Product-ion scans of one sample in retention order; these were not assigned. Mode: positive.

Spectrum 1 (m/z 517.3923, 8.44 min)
idx	mz	Intensity
1	78.027	0.06
2	197.012	0.12
3	198.991	0.10
4	213.007	0.20
5	214.986	0.40
6	225.042	0.06
7	229.001	1.00
8	230.981	0.12
9	232.996	0.08
10	239.059	0.10
11	241.038	0.09
12	247.012	0.14
13	248.992	0.05
14	255.053	0.13
15	257.032	0.19
16	312.071	0.04
17	312.103	0.07
18	517.393	0.67

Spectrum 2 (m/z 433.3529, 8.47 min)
idx	mz	Intensity
1	78.026	0.05
2	78.030	0.04
3	137.008	0.06
4	153.003	0.35
5	155.019	0.18
6	171.014	1.00
7	179.055	0.16
8	197.066	0.59
9	312.070	0.04
10	312.101	0.08
11	312.132	0.07
12	318.084	0.03
13	391.303	0.08
14	433.352	0.45

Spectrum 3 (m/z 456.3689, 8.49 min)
idx	mz	Intensity
1	137.008	0.05
2	153.003	0.34
3	155.019	0.18
4	171.014	1.00
5	172.994	0.02
6	179.055	0.19
7	194.030	0.03
8	197.066	0.45
9	391.304	0.04
10	415.342	0.04
11	433.353	0.32

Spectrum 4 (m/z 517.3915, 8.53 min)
idx	mz	Intensity
1	197.013	0.09
2	198.991	0.09
3	213.006	0.22
4	214.986	0.48
5	225.044	0.06
6	229.002	1.00
7	229.024	0.06
8	230.982	0.12
9	232.996	0.10
10	238.002	0.04
11	239.060	0.10
12	241.038	0.10
13	247.013	0.12
14	255.055	0.12
15	257.032	0.21
16	283.085	0.05
17	517.392	0.67

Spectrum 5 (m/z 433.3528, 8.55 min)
idx	mz	Intensity
1	78.020	0.04
2	78.024	0.07
3	78.028	0.06
4	91.880	0.04
5	104.908	0.04
6	149.023	0.04
7	153.003	0.19
8	155.020	0.12
9	171.014	1.00
10	179.056	0.15
11	193.857	0.04
12	197.066	0.43
13	220.083	0.04
14	230.967	0.04
15	312.093	0.08
16	312.123	0.09
17	433.354	0.38

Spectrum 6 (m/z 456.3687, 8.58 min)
idx	mz	Intensity
1	137.009	0.04
2	153.003	0.35
3	155.019	0.18
4	171.014	1.00
5	179.055	0.18
6	194.030	0.03
7	197.066	0.45
8	220.082	0.02
9	391.307	0.04
10	415.343	0.02
11	433.353	0.27

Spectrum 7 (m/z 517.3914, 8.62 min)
idx	mz	Intensity
1	78.004	0.07
2	78.008	0.07
3	197.012	0.13
4	213.006	0.19
5	214.986	0.46
6	225.042	0.06
7	229.002	1.00
8	230.981	0.11
9	232.997	0.10
10	239.059	0.12
11	241.038	0.11
12	247.013	0.13
13	255.053	0.15
14	257.033	0.17
15	311.996	0.05
16	312.026	0.07
17	312.055	0.08
18	517.392	0.77

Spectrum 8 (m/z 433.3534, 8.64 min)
idx	mz	Intensity
1	78.029	0.05
2	78.033	0.06
3	149.023	0.05
4	153.004	0.37
5	155.019	0.23
6	171.014	1.00
7	179.055	0.18
8	188.791	0.04
9	197.066	0.44
10	249.892	0.04
11	312.064	0.05
12	312.098	0.06
13	312.128	0.09
14	433.352	0.47

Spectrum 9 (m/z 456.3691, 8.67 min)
idx	mz	Intensity
1	137.009	0.05
2	153.004	0.33
3	155.019	0.18
4	171.014	1.00
5	179.056	0.21
6	194.030	0.03
7	197.066	0.44
8	391.306	0.04
9	415.341	0.03
10	433.353	0.31

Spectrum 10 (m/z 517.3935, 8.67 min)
idx	mz	Intensity
1	78.029	0.04
2	197.013	0.06
3	198.991	0.08
4	213.006	0.16
5	214.986	0.42
6	216.966	0.04
7	225.043	0.06
8	229.002	1.00
9	230.981	0.16
10	232.997	0.09
11	239.058	0.12
12	241.038	0.07
13	247.012	0.12
14	255.054	0.12
15	257.033	0.17
16	312.113	0.06
17	312.142	0.05
18	517.393	0.65

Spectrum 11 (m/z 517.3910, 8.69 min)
idx	mz	Intensity
1	82.070	0.03
2	88.115	0.03
3	197.013	0.09
4	198.992	0.10
5	213.007	0.19
6	214.986	0.46
7	229.002	1.00
8	229.023	0.06
9	230.981	0.17
10	232.997	0.11
11	239.059	0.12
12	241.038	0.08
13	247.012	0.15
14	255.055	0.15
15	257.032	0.22
16	436.728	0.04
17	517.392	0.82

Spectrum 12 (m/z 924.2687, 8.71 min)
idx	mz	Intensity
1	91.058	0.53
2	149.045	0.16
3	167.056	0.29
4	221.085	0.11
5	223.064	0.19
6	225.043	0.27
7	239.096	0.20
8	268.978	0.08
9	278.191	0.11
10	281.053	0.11
11	285.010	0.58
12	299.062	0.65
13	341.019	0.10
14	355.070	1.00
15	359.028	0.62
16	371.101	0.23
17	373.082	0.08
18	429.088	0.24

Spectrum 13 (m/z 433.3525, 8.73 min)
idx	mz	Intensity
1	137.009	0.03
2	153.003	0.21
3	155.019	0.19
4	171.014	1.00
5	179.056	0.15
6	197.066	0.47
7	391.305	0.05
8	415.343	0.05
9	433.353	0.37

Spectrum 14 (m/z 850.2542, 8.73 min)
idx	mz	Intensity
1	91.058	0.56
2	149.045	0.17
3	167.056	0.16
4	223.064	0.21
5	225.043	0.24
6	227.023	0.07
7	239.095	0.14
8	268.979	0.10
9	281.051	0.13
10	285.010	0.63
11	299.062	0.63
12	342.998	0.06
13	355.070	1.00
14	359.029	0.51
15	371.101	0.32
16	373.080	0.10
17	429.089	0.29
18	445.116	0.08

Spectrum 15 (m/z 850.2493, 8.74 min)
idx	mz	Intensity
1	91.058	0.48
2	149.045	0.21
3	167.056	0.18
4	223.064	0.14
5	225.043	0.23
6	227.022	0.05
7	239.096	0.11
8	268.978	0.10
9	281.053	0.10
10	285.010	0.58
11	299.062	0.61
12	312.148	0.06
13	341.019	0.08
14	355.070	1.00
15	359.029	0.53
16	371.102	0.30
17	373.079	0.08
18	429.089	0.17

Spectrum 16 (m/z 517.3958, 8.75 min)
idx	mz	Intensity
1	78.031	0.04
2	125.999	0.04
3	197.011	0.08
4	198.991	0.08
5	213.008	0.20
6	214.986	0.47
7	229.002	1.00
8	230.981	0.12
9	232.996	0.09
10	239.059	0.13
11	241.039	0.09
12	247.012	0.16
13	248.993	0.05
14	255.054	0.15
15	257.033	0.25
16	312.074	0.04
17	312.133	0.06
18	517.393	0.90

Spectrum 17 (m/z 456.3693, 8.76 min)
idx	mz	Intensity
1	137.009	0.05
2	153.004	0.35
3	155.019	0.19
4	171.014	1.00
5	179.056	0.19
6	194.030	0.03
7	197.066	0.43
8	220.082	0.02
9	391.306	0.04
10	415.342	0.03
11	433.353	0.32

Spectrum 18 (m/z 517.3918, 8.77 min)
idx	mz	Intensity
1	78.027	0.04
2	194.814	0.04
3	197.012	0.10
4	198.992	0.06
5	213.007	0.20
6	214.986	0.46
7	229.002	1.00
8	230.981	0.12
9	232.997	0.11
10	239.058	0.07
11	241.038	0.05
12	247.012	0.17
13	255.053	0.13
14	257.033	0.23
15	312.075	0.06
16	312.105	0.05
17	312.133	0.04
18	517.392	0.66

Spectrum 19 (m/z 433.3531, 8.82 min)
idx	mz	Intensity
1	78.024	0.06
2	93.975	0.03
3	137.008	0.04
4	153.004	0.29
5	155.020	0.16
6	171.014	1.00
7	179.055	0.11
8	197.066	0.42
9	198.018	0.04
10	253.308	0.03
11	302.097	0.03
12	312.077	0.05
13	312.106	0.06
14	332.336	0.04
15	350.186	0.03
16	415.344	0.05
17	433.355	0.37

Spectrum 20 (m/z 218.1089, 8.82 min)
idx	mz	Intensity
1	78.006	0.02
2	84.980	0.02
3	143.068	0.02
4	153.937	0.03
5	203.086	0.21
6	215.794	0.02
7	218.109	1.00

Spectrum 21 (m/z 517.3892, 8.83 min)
idx	mz	Intensity
1	78.023	0.04
2	197.012	0.14
3	198.991	0.07
4	213.007	0.24
5	214.986	0.53
6	225.043	0.06
7	229.002	1.00
8	230.980	0.20
9	232.997	0.06
10	239.059	0.06
11	241.038	0.10
12	247.013	0.12
13	248.990	0.08
14	255.055	0.12
15	257.033	0.20
16	312.087	0.07
17	312.116	0.06
18	517.393	0.76

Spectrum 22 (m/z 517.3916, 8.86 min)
idx	mz	Intensity
1	197.012	0.10
2	198.991	0.07
3	213.006	0.16
4	214.986	0.46
5	225.044	0.06
6	229.002	1.00
7	230.981	0.10
8	232.997	0.07
9	239.059	0.09
10	241.039	0.06
11	247.013	0.14
12	248.991	0.05
13	255.054	0.12
14	257.032	0.19
15	312.064	0.05
16	312.093	0.06
17	312.122	0.05
18	517.392	0.67

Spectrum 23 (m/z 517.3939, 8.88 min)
idx	mz	Intensity
1	114.059	0.03
2	125.062	0.03
3	138.873	0.03
4	197.012	0.10
5	198.992	0.07
6	213.007	0.16
7	214.986	0.34
8	225.043	0.05
9	229.002	1.00
10	230.981	0.12
11	232.997	0.11
12	239.059	0.10
13	241.038	0.08
14	247.013	0.12
15	248.991	0.04
16	255.054	0.17
17	257.032	0.19
18	517.392	0.69

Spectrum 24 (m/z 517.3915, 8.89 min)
idx	mz	Intensity
1	78.024	0.05
2	197.012	0.08
3	198.991	0.05
4	213.006	0.20
5	214.986	0.46
6	229.002	1.00
7	230.981	0.14
8	232.997	0.07
9	239.059	0.11
10	241.038	0.09
11	247.013	0.13
12	248.991	0.05
13	255.054	0.14
14	257.033	0.20
15	312.060	0.04
16	312.091	0.06
17	312.119	0.05
18	517.392	0.62

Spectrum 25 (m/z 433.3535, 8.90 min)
idx	mz	Intensity
1	77.996	0.04
2	78.000	0.04
3	90.999	0.04
4	147.099	0.03
5	153.003	0.32
6	155.020	0.19
7	171.014	1.00
8	173.199	0.04
9	179.056	0.23
10	194.031	0.05
11	197.066	0.45
12	260.203	0.04
13	307.918	0.03
14	311.966	0.05
15	311.995	0.07
16	312.024	0.06
17	391.307	0.03
18	433.354	0.42

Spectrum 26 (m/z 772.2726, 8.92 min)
idx	mz	Intensity
1	78.026	0.04
2	78.029	0.05
3	91.058	0.14
4	149.045	0.26
5	167.056	0.35
6	221.084	0.64
7	225.043	0.66
8	227.022	0.08
9	239.095	1.00
10	281.052	0.11
11	283.029	0.05
12	295.103	0.31
13	299.062	0.50
14	312.083	0.06
15	312.113	0.06
16	312.142	0.06
17	313.114	0.06
18	369.122	0.27

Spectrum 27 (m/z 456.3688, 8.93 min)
idx	mz	Intensity
1	137.008	0.05
2	153.003	0.35
3	155.019	0.19
4	171.014	1.00
5	179.056	0.18
6	194.030	0.04
7	197.066	0.42
8	220.082	0.02
9	391.307	0.04
10	415.342	0.03
11	433.353	0.31

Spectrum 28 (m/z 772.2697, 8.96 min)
idx	mz	Intensity
1	78.021	0.04
2	78.024	0.05
3	91.058	0.16
4	149.045	0.33
5	167.056	0.36
6	221.084	0.59
7	225.043	0.76
8	227.023	0.14
9	239.095	1.00
10	239.119	0.05
11	281.052	0.11
12	295.103	0.36
13	299.062	0.50
14	312.063	0.04
15	312.093	0.07
16	312.123	0.05
17	313.114	0.05
18	369.122	0.24

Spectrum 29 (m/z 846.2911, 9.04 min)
idx	mz	Intensity
1	78.018	0.04
2	91.058	0.18
3	149.045	0.24
4	167.056	0.35
5	221.085	0.52
6	225.043	0.70
7	227.022	0.12
8	239.095	1.00
9	281.051	0.11
10	283.033	0.03
11	295.103	0.30
12	299.062	0.42
13	312.034	0.03
14	312.066	0.04
15	312.097	0.05
16	313.112	0.06
17	355.071	0.05
18	369.122	0.23

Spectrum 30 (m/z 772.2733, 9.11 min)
idx	mz	Intensity
1	78.021	0.05
2	91.058	0.18
3	149.045	0.33
4	167.055	0.36
5	221.085	0.60
6	225.043	0.77
7	227.022	0.12
8	239.095	1.00
9	281.052	0.13
10	283.031	0.04
11	295.103	0.38
12	299.062	0.53
13	312.045	0.03
14	312.078	0.06
15	312.109	0.04
16	313.114	0.04
17	355.070	0.04
18	369.122	0.26

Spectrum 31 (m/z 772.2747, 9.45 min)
idx	mz	Intensity
1	78.020	0.04
2	91.058	0.15
3	149.045	0.31
4	167.056	0.36
5	221.084	0.55
6	221.105	0.04
7	225.043	0.65
8	227.023	0.15
9	239.095	1.00
10	281.050	0.11
11	295.103	0.32
12	299.062	0.50
13	312.072	0.07
14	312.116	0.07
15	312.146	0.04
16	313.115	0.07
17	355.072	0.04
18	369.122	0.20

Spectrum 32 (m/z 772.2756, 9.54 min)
idx	mz	Intensity
1	78.031	0.03
2	78.035	0.04
3	91.058	0.16
4	149.045	0.30
5	167.056	0.39
6	221.084	0.65
7	221.105	0.04
8	225.043	0.68
9	227.022	0.15
10	239.095	1.00
11	281.052	0.10
12	295.103	0.35
13	299.062	0.49
14	312.076	0.07
15	312.120	0.08
16	312.151	0.04
17	313.114	0.07
18	369.122	0.23

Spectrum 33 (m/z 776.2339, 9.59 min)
idx	mz	Intensity
1	91.058	0.52
2	149.045	0.22
3	167.056	0.21
4	223.064	0.29
5	225.043	0.27
6	239.095	0.09
7	241.092	0.08
8	268.978	0.14
9	281.051	0.15
10	285.010	0.58
11	297.082	0.09
12	299.062	0.77
13	312.118	0.12
14	341.017	0.10
15	355.070	1.00
16	359.029	0.52
17	371.099	0.22
18	429.091	0.22

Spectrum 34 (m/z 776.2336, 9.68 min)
idx	mz	Intensity
1	91.058	0.58
2	149.045	0.23
3	167.056	0.25
4	221.085	0.08
5	223.064	0.33
6	225.043	0.26
7	239.095	0.09
8	268.978	0.15
9	281.051	0.14
10	285.010	0.64
11	297.082	0.11
12	299.062	0.87
13	341.020	0.09
14	355.070	1.00
15	359.028	0.60
16	371.101	0.31
17	373.082	0.09
18	429.089	0.28

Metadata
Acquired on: Q Exactive
Run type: pooled QC
Dataset: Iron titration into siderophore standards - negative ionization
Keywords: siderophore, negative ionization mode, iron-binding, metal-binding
